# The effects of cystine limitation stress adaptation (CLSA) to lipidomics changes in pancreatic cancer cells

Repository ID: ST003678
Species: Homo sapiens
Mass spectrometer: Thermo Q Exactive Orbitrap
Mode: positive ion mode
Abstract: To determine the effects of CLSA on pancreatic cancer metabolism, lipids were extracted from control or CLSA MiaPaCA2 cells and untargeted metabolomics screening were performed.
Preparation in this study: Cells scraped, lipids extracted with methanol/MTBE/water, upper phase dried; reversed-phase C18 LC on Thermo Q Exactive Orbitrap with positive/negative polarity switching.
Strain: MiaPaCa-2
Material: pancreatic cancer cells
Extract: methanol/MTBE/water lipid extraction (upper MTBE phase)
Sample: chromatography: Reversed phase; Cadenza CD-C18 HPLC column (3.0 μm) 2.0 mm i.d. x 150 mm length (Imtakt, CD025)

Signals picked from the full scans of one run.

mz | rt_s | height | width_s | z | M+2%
404.3009 | 464 | 1.2e6 | 323 | - | -
400.3788 | 464 | 1.0e6 | 23 | 1 | -
474.3064 | 464 | 9.8e5 | 384 | - | -
490.3014 | 464 | 9.3e5 | 377 | - | -
550.3869 | 464 | 7.8e5 | 18 | - | -
594.3850 | 464 | 5.9e5 | 107 | - | -
516.3536 | 464 | 4.8e5 | 71 | - | -
516.3172 | 464 | 4.3e5 | 73 | - | -
604.3693 | 464 | 3.8e5 | 18 | - | -
494.2599 | 464 | 3.4e5 | 50 | - | -
382.2438 | 466 | 3.4e5 | 33 | - | -
405.2454 | 469 | 4.2e6 | 18 | - | -
182.9853 | 469 | 1.1e6 | 25 | - | -
284.3312 | 469 | 8.2e5 | 25 | - | -
524.3715 | 471 | 5.6e6 | 21 | 1 | -
298.3469 | 471 | 1.5e6 | 26 | - | -
592.3694 | 471 | 5.2e5 | 51 | - | -
461.3304 | 471 | 3.5e5 | 9 | - | -
580.3696 | 471 | 3.4e5 | 30 | - | -
436.2910 | 474 | 1.5e6 | 379 | - | -
444.2958 | 474 | 9.2e5 | 365 | - | -
388.2331 | 474 | 8.5e5 | 388 | - | -
300.1806 | 474 | 8.3e5 | 234 | - | -
510.2914 | 474 | 7.0e5 | 90 | - | -
548.3433 | 474 | 6.8e5 | 208 | - | -
428.2644 | 474 | 4.1e5 | 21 | - | -
263.1684 | 474 | 3.8e5 | 47 | - | -
518.3694 | 474 | 3.5e5 | 30 | - | -
473.3663 | 476 | 6.3e5 | 21 | - | -
520.3123 | 476 | 5.9e5 | 79 | - | -
352.2331 | 476 | 4.0e5 | 23 | - | -
209.1173 | 476 | 3.7e5 | 31 | - | -
490.3379 | 481 | 8.3e5 | 247 | 1 | -
564.3384 | 481 | 4.2e5 | 22 | - | -
415.1941 | 481 | 3.8e5 | 14 | - | -
331.2842 | 483 | 8.8e5 | 22 | - | -
508.2758 | 483 | 4.8e5 | 39 | - | -
341.1573 | 483 | 4.0e5 | 65 | - | -
471.2204 | 483 | 3.8e5 | 25 | - | -
348.3109 | 485 | 3.7e6 | 19 | 1 | -
